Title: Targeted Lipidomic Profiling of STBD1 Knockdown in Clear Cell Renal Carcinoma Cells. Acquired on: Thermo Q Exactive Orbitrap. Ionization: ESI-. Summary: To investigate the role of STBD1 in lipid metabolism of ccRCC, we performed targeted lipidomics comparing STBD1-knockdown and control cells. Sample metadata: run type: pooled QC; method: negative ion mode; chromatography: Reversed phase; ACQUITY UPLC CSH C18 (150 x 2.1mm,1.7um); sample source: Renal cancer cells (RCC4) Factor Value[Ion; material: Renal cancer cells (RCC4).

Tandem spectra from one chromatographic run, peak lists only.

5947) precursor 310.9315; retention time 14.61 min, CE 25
144.1771 0.05
149.0965 0.20
174.9553 1.00

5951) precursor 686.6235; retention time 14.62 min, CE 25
82.9675 0.97
98.8831 0.85
103.8738 0.91
117.1208 0.72
243.0855 0.68
269.1317 0.80
336.0044 1.00
352.6664 0.85
435.0186 0.87
556.8566 0.93
630.1933 1.00

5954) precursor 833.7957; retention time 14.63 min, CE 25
79.4298 0.53
143.7359 0.57
161.3907 0.55
342.5692 0.61
734.7596 1.00
746.7585 0.87

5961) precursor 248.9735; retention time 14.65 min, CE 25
112.9843 0.02
248.9731 1.00

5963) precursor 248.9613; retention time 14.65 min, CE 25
112.9844 1.00

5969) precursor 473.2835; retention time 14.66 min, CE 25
97.4798 0.11
117.2271 0.06
164.1239 0.06
473.2838 1.00

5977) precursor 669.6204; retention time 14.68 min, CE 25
100.9054 0.19
242.7487 0.18
267.2688 0.70
332.3379 0.19
373.3108 0.61
401.3434 0.61
669.6160 1.00

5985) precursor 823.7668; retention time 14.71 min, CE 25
78.8709 0.77
96.8954 1.00
310.1568 0.90
484.1822 1.00
525.2806 0.86
525.9574 0.85
770.7493 0.87

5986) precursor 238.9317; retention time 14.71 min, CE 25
102.9554 1.00
112.9845 0.08
149.8667 0.05
195.1373 0.08
223.0276 0.13

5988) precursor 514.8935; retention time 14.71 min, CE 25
174.9551 1.00
194.1244 0.13
228.2474 0.11
242.9434 0.69
290.1751 0.10
341.2361 0.09
394.4781 0.10
458.1230 0.13

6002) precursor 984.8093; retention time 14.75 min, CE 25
83.8753 0.20
87.0896 0.21
255.2330 1.00
463.5150 0.25
649.3696 0.25
777.4916 0.25
881.3320 0.25

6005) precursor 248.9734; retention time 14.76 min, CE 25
112.9843 0.02
248.9731 1.00

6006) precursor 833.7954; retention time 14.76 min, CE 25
78.9169 0.71
112.9844 0.45
230.2059 0.48
242.9233 0.50
247.1087 0.55
304.3490 0.49
338.1967 0.60
387.7289 0.52
734.7603 1.00

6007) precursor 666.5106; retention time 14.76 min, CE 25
78.9572 0.23
84.9944 0.13
106.1112 0.13
152.9949 0.48
241.2171 1.00
288.2921 0.31
351.8436 0.14
377.2095 0.40
395.2194 0.28
487.3214 0.15
521.3580 0.15
552.8046 0.13
616.0449 0.13
617.6876 0.14
666.5118 0.29

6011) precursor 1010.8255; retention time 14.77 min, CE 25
110.0765 0.15
265.1525 0.14
273.7625 0.13
281.2483 1.00
317.1809 0.14
322.1827 0.15
538.5142 0.21
624.2606 0.15
682.5672 0.19
966.8539 0.15

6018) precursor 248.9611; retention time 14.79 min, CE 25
112.9843 1.00

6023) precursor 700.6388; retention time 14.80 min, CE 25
136.8974 0.78
141.1627 0.79
182.1922 1.00
279.7333 1.00
294.2174 0.99
433.8600 0.95
696.1550 0.92

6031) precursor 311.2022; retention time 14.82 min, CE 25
146.9595 0.05
149.0965 0.23
174.9553 0.65
212.9347 0.04
222.8500 0.06
293.2120 0.06
311.1994 1.00

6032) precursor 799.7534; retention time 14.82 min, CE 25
241.2169 1.00
266.1771 0.45
529.5558 0.44
750.5741 0.45

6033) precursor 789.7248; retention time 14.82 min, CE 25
78.9167 0.80
122.8532 0.79
122.9626 0.84
227.1308 0.75
291.8126 0.84
301.2698 1.00
383.2309 0.86
406.2754 0.83
441.8494 0.84

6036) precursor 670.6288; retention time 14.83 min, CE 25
220.1289 0.22
304.9244 0.22
469.1448 0.22
580.4634 1.00
588.3345 0.26

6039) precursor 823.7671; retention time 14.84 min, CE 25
93.9713 0.75
104.0129 0.83
259.7241 1.00
618.7502 0.90

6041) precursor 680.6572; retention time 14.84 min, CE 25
161.9906 0.92
334.8232 0.82
369.9061 0.88
406.2256 0.96
458.3420 0.88
488.3810 1.00

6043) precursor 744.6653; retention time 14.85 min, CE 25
78.9168 1.00
97.4800 0.57
129.2434 0.46
166.3828 0.47
270.3190 0.51
303.7620 0.50

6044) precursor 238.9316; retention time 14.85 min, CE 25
102.9555 1.00
112.9843 0.14
195.1384 0.11
200.9680 0.06
213.8572 0.06

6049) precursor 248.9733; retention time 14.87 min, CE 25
112.9844 0.02
248.9731 1.00

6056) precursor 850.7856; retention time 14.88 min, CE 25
192.9683 0.85
346.1983 0.92
451.3214 0.99
517.6740 1.00
790.4588 0.97

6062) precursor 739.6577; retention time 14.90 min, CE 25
97.4784 1.00
98.3291 0.17
121.0153 0.19
124.6867 0.16
126.4740 0.20
400.5269 0.17
687.5732 0.21

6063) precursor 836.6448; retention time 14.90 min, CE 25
98.9718 0.07
100.9321 0.41
115.9195 1.00
158.9745 0.79
199.7910 0.05
399.7480 0.06
403.4192 0.06
501.3834 0.07

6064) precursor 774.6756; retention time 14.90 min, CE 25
112.9420 0.08
168.8072 0.09
208.0505 0.12
298.8855 0.10
738.7010 1.00
774.6663 0.14

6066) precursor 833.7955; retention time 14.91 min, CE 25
237.8000 0.77
359.8850 0.94
400.8669 0.84
535.0740 0.90
624.2862 0.92
674.4799 1.00

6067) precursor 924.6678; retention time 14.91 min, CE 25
102.9396 0.07
281.2488 1.00
395.3878 0.24
408.2883 0.07
448.2357 0.09
576.1505 0.06
590.3672 0.07
592.4341 0.08
604.2365 0.08
856.6752 0.29

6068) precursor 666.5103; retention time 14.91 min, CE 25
78.9572 0.21
152.9951 0.63
166.9168 0.15
241.2175 1.00
288.2925 0.41
370.8179 0.15
377.2101 0.55
395.2195 0.31
511.5892 0.14
666.5106 0.27

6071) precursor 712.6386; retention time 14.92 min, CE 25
103.9102 0.82
115.8573 0.82
288.1760 0.89
409.1340 1.00

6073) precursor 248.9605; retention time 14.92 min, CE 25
112.9843 1.00

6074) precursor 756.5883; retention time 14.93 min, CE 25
78.9174 1.00
145.1705 0.03
253.3037 0.03
326.7974 0.04

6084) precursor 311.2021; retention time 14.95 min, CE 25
118.1032 0.04
146.9602 0.05
149.0966 0.19
174.9554 0.63
311.1995 1.00

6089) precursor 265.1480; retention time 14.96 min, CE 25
83.8384 0.05
96.9583 0.07
97.4765 0.22
123.1989 0.05
174.2278 0.05
219.8453 0.09
257.5344 0.06
265.1479 1.00

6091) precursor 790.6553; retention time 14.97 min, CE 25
112.9843 0.99
119.9454 0.38
130.9804 0.36
315.7849 0.38
373.0971 0.37
378.7882 0.40
415.4224 0.50
513.2758 0.45
580.4847 0.72
580.5664 1.00

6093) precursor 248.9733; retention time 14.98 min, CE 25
112.9844 0.02
248.9731 1.00

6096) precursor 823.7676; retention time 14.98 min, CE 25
164.1977 1.00
178.1160 0.95
225.7738 0.77
270.7455 0.83
326.8446 0.87
423.8041 0.93

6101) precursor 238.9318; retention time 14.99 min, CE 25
102.9555 1.00
112.9845 0.13
129.1441 0.05
195.1385 0.11
223.0277 0.08

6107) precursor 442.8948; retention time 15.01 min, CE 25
102.9555 1.00
108.8536 0.08
112.9840 0.17
128.9445 0.08
238.9315 0.32

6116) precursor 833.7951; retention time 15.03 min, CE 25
92.8613 0.62
101.9761 0.67
183.9753 0.63
365.3598 0.69
377.0074 0.74
399.9370 0.62
461.9377 0.70
734.7596 1.00
746.7620 0.91

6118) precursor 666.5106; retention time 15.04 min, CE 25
78.9573 0.16
111.1506 0.12
138.0895 0.13
152.9951 0.40
162.8748 0.12
241.2173 1.00
288.2927 0.36
377.2102 0.33
395.2203 0.19
459.6612 0.14
474.0697 0.13
666.5118 0.14

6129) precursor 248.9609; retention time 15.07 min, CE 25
112.9843 1.00

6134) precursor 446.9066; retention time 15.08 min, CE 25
80.9464 0.08
90.4576 0.09
97.4810 0.11
99.5325 0.10
174.9554 1.00
180.7570 0.08
242.9433 0.29

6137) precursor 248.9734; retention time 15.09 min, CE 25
112.9843 0.02
248.9731 1.00

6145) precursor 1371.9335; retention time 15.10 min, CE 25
78.9570 0.59
152.9954 0.72
224.1086 0.41
230.1282 0.47
230.1489 0.82
253.2172 1.00
279.2326 0.48
281.2478 0.76
456.1531 0.43
942.5726 0.44

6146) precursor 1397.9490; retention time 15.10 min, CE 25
78.9572 0.21
152.9948 0.72
253.2166 1.00
279.2339 0.42
281.2480 0.52
315.3620 0.18
389.2110 0.44
407.2197 0.38
415.2230 0.22
580.4848 0.21
580.5659 0.63
669.4514 0.25
697.4781 0.22
743.6427 0.18
861.8502 0.22
866.3815 0.19
1034.8723 0.21
1397.9386 0.22

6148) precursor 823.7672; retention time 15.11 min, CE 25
78.3941 0.86
103.9346 0.95
124.2137 0.86
132.5814 0.96
250.3259 1.00
492.5503 0.98
539.2444 0.94

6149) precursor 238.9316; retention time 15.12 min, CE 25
102.9555 1.00
112.9844 0.08
195.1385 0.14

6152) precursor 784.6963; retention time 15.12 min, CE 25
105.9116 0.80
150.9462 0.89
297.2069 0.94
735.8802 1.00

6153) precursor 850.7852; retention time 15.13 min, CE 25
248.9602 0.96
353.0542 0.92
385.9753 0.84
390.1713 1.00
591.6068 0.88
643.6771 0.94

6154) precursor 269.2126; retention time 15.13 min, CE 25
107.0484 0.09
269.2119 1.00

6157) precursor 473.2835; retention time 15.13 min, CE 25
87.7143 0.07
97.4780 0.09
167.3659 0.07
247.7684 0.06
473.2843 1.00

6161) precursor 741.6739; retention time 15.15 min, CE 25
179.7928 0.81
310.2082 0.77
375.3014 1.00

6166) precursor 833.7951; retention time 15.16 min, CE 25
149.1072 0.39
180.0427 0.41
374.2984 0.48
734.7614 1.00

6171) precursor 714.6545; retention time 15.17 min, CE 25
97.1121 0.39
102.9552 1.00
112.9840 0.48
238.9309 0.82
276.2435 0.40
306.9174 0.44

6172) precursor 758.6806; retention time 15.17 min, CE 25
78.9175 1.00
85.0857 0.10
230.1802 0.14
239.0855 0.11
252.8481 0.11
277.9382 0.09
340.1205 0.10
350.8264 0.10
428.4120 0.12
471.2829 0.10
583.4363 0.11

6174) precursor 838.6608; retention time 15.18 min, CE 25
100.9322 0.29
102.0547 0.18
115.9198 1.00
115.9264 0.20
158.9748 0.73
183.2329 0.20
221.2172 0.18
435.7845 0.19
463.7506 0.21
737.6439 0.19
759.1748 0.19
790.3348 0.23

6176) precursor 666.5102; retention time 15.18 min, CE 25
78.9571 0.27
96.9676 0.16
152.9953 0.58
241.2177 1.00
288.2928 0.33
307.8366 0.22
377.2093 0.52
395.2209 0.22
589.4811 0.21
666.5082 0.50

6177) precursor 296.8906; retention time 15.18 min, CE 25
90.9667 0.10
92.9266 1.00
102.9554 0.59
